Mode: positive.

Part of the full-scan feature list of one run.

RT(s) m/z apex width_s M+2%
213 127.077 5.5e1 3 -
213 594.809 5.5e1 3 -
214 117.094 3.6e1 2 -
214 743.224 5.2e1 3 -
214 727.192 1.7e1 6 -
215 295.137 6.0e1 3 -
215 128.957 4.1e1 5 -
215 147.047 1.7e1 3 -
216 608.617 4.6e1 4 -
216 681.079 4.4e1 3 -
216 619.108 2.0e1 4 -
216 634.560 1.9e1 3 -
217 1214.217 5.6e1 3 -
217 603.141 3.9e1 4 -
217 598.162 1.5e1 3 -
217 645.114 1.6e1 5 -
218 427.165 5.5e1 3 -
218 130.165 2.9e1 4 -
218 439.204 2.4e1 4 -
218 612.120 2.2e1 5 -
218 457.116 1.7e1 4 -
219 449.116 6.0e1 4 -
219 369.129 2.2e1 5 -
220 727.207 5.6e1 4 -
220 467.124 5.3e1 5 -
220 565.159 2.5e1 4 -
220 444.216 5.6e1 2 -
221 209.157 4.1e1 3 -
221 452.174 2.1e1 4 -
221 147.048 3.7e1 2 -
221 186.964 3.0e1 5 -
222 280.090 2.6e1 4 -
222 263.151 3.0e1 3 -
222 221.069 2.9e1 4 -
222 774.232 1.8e1 2 -
223 437.194 3.4e1 5 -
223 203.974 2.2e1 3 -
223 111.022 2.5e1 18 -
223 438.198 1.9e1 3 -
224 743.216 4.6e1 4 -
224 420.255 4.3e1 3 -
224 186.962 3.1e1 14 -
225 667.857 3.8e1 6 -
225 667.850 3.8e1 4 -
226 128.955 4.0e1 10 -
227 111.020 3.4e1 5 -
227 436.190 2.2e1 5 -
227 433.122 1.9e1 3 -
227 111.988 1.6e1 8 -
228 680.071 5.2e1 5 -
228 597.154 4.3e1 8 -
228 603.135 4.2e1 6 -
228 1217.213 2.0e1 6 -
228 339.547 1.4e1 5 -
228 608.114 6.3e1 3 -
228 1741.469 5.6e1 3 -
228 681.084 4.9e1 4 -
228 675.091 2.5e1 3 -
228 1795.387 2.4e1 2 -
228 332.221 1.9e1 2 -
229 1215.206 5.7e1 4 -
229 177.057 3.6e1 4 -
229 724.066 1.9e1 4 -
230 728.222 4.9e1 3 -
230 318.036 2.0e1 5 -
231 338.552 3.3e1 6 -
231 1794.350 2.3e1 3 -
231 596.160 1.7e1 7 -
232 461.106 1.9e1 5 -
232 600.115 5.0e1 3 -
232 585.150 3.5e1 4 -
232 207.142 2.4e1 2 -
233 1199.235 5.2e1 3 -
233 341.144 4.1e1 3 -
235 524.166 4.1e1 3 -
235 442.132 2.1e1 2 -
235 633.146 5.7e1 3 -
235 615.166 5.3e1 4 -
235 627.159 3.4e1 4 -
235 349.152 1.7e1 9 -
236 447.097 3.5e1 3 -
236 1833.485 2.1e1 2 -
236 662.079 2.0e1 3 -
236 333.040 2.6e1 4 -
236 436.193 1.6e1 5 -
238 787.228 3.6e1 3 -
238 111.019 3.1e1 6 -
238 177.058 1.7e1 4 -
238 325.142 3.7e1 4 -
239 291.182 6.4e1 3 -
239 341.138 2.5e1 3 -
239 334.149 2.3e1 3 -
240 158.005 2.4e1 10 -
240 110.020 1.5e1 4 -
241 207.142 4.4e1 3 -
241 191.150 4.4e1 2 -
241 263.146 2.2e1 7 -
242 128.956 4.2e1 19 -
242 661.311 2.6e1 3 -
242 155.073 2.3e1 3 -
243 272.117 6.1e1 3 -
243 433.116 3.0e1 4 -
244 592.110 6.0e1 2 -
244 452.235 6.0e1 2 -
244 664.081 4.9e1 3 -
244 330.554 3.2e1 4 -
244 659.098 1.6e1 3 -
244 597.162 1.5e1 4 -
244 618.079 6.2e1 4 -
245 957.137 2.9e1 3 -
245 311.134 1.4e1 4 -
246 304.174 4.8e1 3 -
246 503.200 2.7e1 3 -
246 595.172 3.5e1 3 -
247 503.031 2.1e1 3 -
247 465.105 1.9e1 4 -
247 640.279 1.7e1 4 -
247 322.180 5.8e1 3 -
247 169.054 3.4e1 2 -
247 481.102 2.4e1 3 -
248 159.105 4.4e1 3 -
249 773.192 4.1e1 3 -
249 691.658 2.1e1 2 -
249 642.293 1.5e1 3 -
250 566.880 4.7e1 3 -
250 1748.394 3.6e1 3 -
250 604.117 1.9e1 4 -
250 664.074 6.2e1 4 -
250 593.133 4.7e1 4 -
250 591.613 3.1e1 3 -
250 310.041 2.7e1 4 -
250 659.098 2.5e1 4 -
250 618.571 1.5e1 3 -
251 587.143 5.9e1 4 -
251 900.644 2.6e1 4 -
251 319.128 2.1e1 3 -
251 708.083 1.4e1 3 -
251 186.964 2.4e1 6 -
252 199.064 2.6e1 3 -
252 159.103 2.1e1 4 -
252 158.010 2.0e1 5 -
253 369.122 1.5e1 3 -
253 634.230 6.5e1 2 -
253 177.059 3.5e1 3 -
254 611.171 5.7e1 12 -
254 655.192 4.1e1 3 -
254 610.276 2.9e1 3 -
255 237.194 6.2e1 4 -
255 168.070 3.2e1 3 -
255 129.128 2.2e1 5 -
256 332.119 6.4e1 3 -
256 186.959 3.0e1 11 -
256 111.022 2.9e1 10 -
256 111.120 1.5e1 3 -
256 956.284 1.8e1 3 -
257 1213.294 3.1e1 4 -
257 598.399 6.1e1 3 -
257 650.083 5.9e1 4 -
257 1189.334 4.4e1 4 -
257 339.073 2.9e1 4 -
257 1211.306 2.2e1 3 -
257 945.661 1.9e1 2 -
258 617.154 6.1e1 4 -
258 552.326 5.6e1 3 -
258 529.040 3.0e1 3 -
258 1838.440 2.0e1 3 -
258 325.048 1.9e1 5 -
258 1060.524 2.7e1 4 -
259 158.008 2.5e1 7 -
259 279.174 5.8e1 2 -
259 577.153 5.5e1 4 -
259 540.196 2.5e1 2 -
260 128.957 4.3e1 13 -
260 209.085 1.8e1 4 -
261 579.179 3.3e1 4 -
262 741.215 6.1e1 3 -
262 141.962 2.9e1 7 -
263 105.035 5.6e1 3 -
263 810.113 5.1e1 3 -
264 577.171 2.8e1 4 -
264 813.126 2.5e1 3 -
264 143.111 2.2e1 4 -
264 771.210 5.6e1 3 -
264 665.107 2.1e1 3 -
265 647.166 4.9e1 4 -
265 1464.314 3.8e1 3 -
265 373.250 4.6e1 3 -
265 841.136 4.2e1 4 -
265 1305.288 2.5e1 4 -
265 835.213 1.4e1 4 -
266 840.120 4.1e1 4 -
266 785.194 3.5e1 5 -
266 648.154 2.6e1 4 -
266 340.053 1.8e1 5 -
267 155.038 1.6e1 5 -
267 804.434 2.4e1 4 -
268 209.084 2.9e1 4 -
269 736.749 5.4e1 3 -
269 130.969 4.8e1 16 -
269 249.117 4.0e1 3 -
269 737.416 5.2e1 4 -
270 359.236 1.8e1 4 -
270 536.235 2.2e1 9 -
270 318.183 1.9e1 3 -
270 783.201 1.5e1 3 -
271 577.160 3.8e1 6 -
271 186.964 2.8e1 14 -
271 115.969 1.5e1 5 -
272 593.159 4.9e1 6 -
272 777.100 3.6e1 4 -
272 699.141 2.5e1 3 -
272 201.127 2.3e1 3 -
273 111.986 1.9e1 8 -
273 612.182 1.8e1 4 -
273 497.235 2.0e1 4 -
273 578.169 1.8e1 8 -
274 609.186 4.9e1 5 -
274 480.230 3.9e1 5 -
275 130.972 5.8e1 8 -
275 128.955 5.1e1 8 -
275 110.021 1.4e1 10 -
276 141.966 2.9e1 6 -
277 461.768 4.9e1 3 -
277 163.137 6.4e1 3 -
277 285.175 1.9e1 4 -
278 481.240 2.9e1 3 -
278 112.018 1.7e1 15 -
279 193.091 4.2e1 3 -
279 611.171 4.2e1 10 -
279 521.202 5.6e1 3 -
279 359.148 4.9e1 3 -
279 559.161 4.9e1 4 -
279 544.108 2.8e1 3 -
279 186.960 2.4e1 7 -
280 175.080 1.8e1 3 -
280 789.223 3.2e1 4 -
280 610.191 2.8e1 2 -
281 209.085 2.9e1 4 -
281 789.204 2.7e1 4 -
281 375.009 3.1e1 3 -
281 857.202 2.9e1 3 -
282 540.249 5.5e1 2 -
282 596.174 3.4e1 8 -
282 332.163 3.0e1 2 -
282 625.188 3.8e1 4 -
282 158.011 1.8e1 5 -
283 578.159 2.8e1 11 -
283 374.151 1.9e1 3 -
283 129.132 1.4e1 4 -
284 832.247 3.2e1 3 -
284 735.901 2.4e1 3 -
285 339.092 5.1e1 3 -
285 479.128 6.0e1 4 -
285 656.187 3.4e1 3 -
285 177.061 1.8e1 3 -
285 699.073 1.5e1 3 -
286 373.139 1.6e1 4 -
286 321.068 1.8e1 2 -
287 626.178 1.5e1 4 -
288 113.968 5.3e1 3 -
288 112.020 1.5e1 8 -
288 169.982 1.3e1 4 -
289 463.137 2.7e1 2 -
290 758.696 2.4e1 3 -
290 565.166 1.5e1 4 -
290 500.266 5.0e1 5 -
290 165.059 4.8e1 2 -
290 429.081 1.7e1 3 -
291 855.156 6.3e1 3 -
291 854.144 5.5e1 4 -
291 815.207 3.3e1 4 -
291 857.145 2.9e1 3 -
291 1105.216 1.7e1 3 -
291 377.180 1.4e1 3 -
291 800.221 4.9e1 3 -
291 1625.362 4.2e1 3 -
292 1594.358 4.0e1 4 107
292 813.175 3.3e1 4 -
292 209.157 2.0e1 5 -
292 211.137 3.8e1 3 -
292 1511.421 3.3e1 2 -
292 809.194 2.7e1 4 -
292 1566.369 1.5e1 3 -
293 770.206 6.5e1 3 -
293 797.668 6.4e1 4 -
293 785.197 3.2e1 4 -
293 799.686 1.7e1 3 -
293 914.139 1.7e1 4 -
293 870.147 1.7e1 3 -
293 413.071 4.3e1 4 -
293 649.094 3.2e1 3 -
293 787.206 2.7e1 5 -
293 823.183 2.4e1 3 -
293 414.067 2.2e1 4 -
294 349.089 1.4e1 4 -
295 578.055 2.5e1 3 -
295 851.270 5.5e1 3 -
295 463.130 5.1e1 3 -
295 569.186 3.2e1 2 -
295 770.218 2.1e1 3 -
295 403.153 1.7e1 4 -
296 463.123 4.8e1 4 -
298 495.138 5.2e1 3 -
298 580.182 2.8e1 2 -
298 355.125 6.3e1 4 -
298 158.006 2.6e1 18 -
298 373.137 2.1e1 4 -
299 182.195 5.7e1 3 -
299 624.294 4.3e1 6 -
299 141.966 3.4e1 8 -
300 700.206 3.8e1 2 -
300 373.130 1.5e1 6 -
300 757.210 1.4e1 6 -
301 515.188 2.8e1 2 -
301 112.017 1.7e1 9 -
302 371.215 4.7e1 3 -
302 141.962 2.6e1 7 -
302 534.215 2.0e1 3 -
302 661.184 1.9e1 3 -
303 493.137 4.9e1 4 -
303 371.209 4.1e1 3 -
304 596.287 3.1e1 5 -
304 739.377 1.6e1 5 -
305 510.149 3.6e1 4 -
306 598.249 2.0e1 3 -
306 689.195 1.9e1 5 -
306 442.235 4.1e1 3 -
308 596.186 3.2e1 3 -
308 875.259 2.2e1 4 -
308 115.971 1.9e1 17 -
308 787.219 6.5e1 5 -
308 552.266 5.3e1 3 -
308 133.105 3.3e1 3 -
308 358.272 2.1e1 3 -
309 112.018 1.9e1 7 -
310 594.275 5.4e1 7 -
310 774.247 3.1e1 4 -
311 800.193 3.1e1 4 -
311 578.152 1.4e1 4 -
311 111.985 1.8e1 11 -
311 336.189 1.7e1 4 -
312 128.955 5.5e1 22 -
312 433.260 2.1e1 3 -
312 130.013 1.5e1 6 -
312 297.226 5.4e1 2 -
312 520.198 3.5e1 4 -
312 111.991 1.5e1 4 -
313 509.146 2.4e1 3 -
313 742.202 1.6e1 3 -
313 357.139 6.0e1 3 -
314 209.160 3.8e1 2 -
314 339.132 1.7e1 4 -
314 761.269 5.5e1 3 -
314 796.320 4.4e1 3 -
314 778.280 3.8e1 2 -
314 263.976 3.8e1 3 -
314 105.036 3.5e1 3 -
314 741.219 2.9e1 4 -
314 779.272 2.8e1 3 -
314 797.312 2.2e1 3 -
315 550.245 2.9e1 7 -
315 892.200 2.8e1 3 -
315 857.194 2.4e1 3 -
315 893.190 2.3e1 3 -
316 858.192 4.4e1 3 -
316 878.174 1.6e1 3 -
317 741.205 2.6e1 5 -
318 522.263 5.7e1 6 -
318 983.258 2.3e1 3 -
318 757.208 5.1e1 3 -
318 633.078 3.0e1 4 -
318 713.249 2.6e1 3 -
318 689.225 2.6e1 5 -
318 1042.206 1.8e1 2 -
319 526.132 1.4e1 3 -
320 507.118 6.1e1 3 -
323 130.010 1.5e1 6 -
324 186.962 3.5e1 34 -
324 836.260 3.9e1 3 -
325 111.984 1.8e1 11 -
325 347.077 4.6e1 3 -
326 159.971 1.4e1 5 -
327 520.242 3.6e1 4 -
327 772.241 1.5e1 6 -
327 111.021 5.6e1 32 -
327 209.087 1.4e1 4 -
328 641.199 2.8e1 3 -
328 211.103 1.7e1 5 -
330 175.152 5.6e1 3 -
330 486.263 2.6e1 3 -
330 141.963 3.8e1 18 -
330 110.020 1.6e1 7 -
331 830.219 1.5e1 4 -
331 963.286 4.4e1 5 -
332 771.221 4.6e1 6 -
332 714.209 2.9e1 3 -
332 772.214 1.5e1 3 -
333 158.008 2.8e1 24 -
334 836.284 2.7e1 2 -
334 716.213 1.7e1 5 -
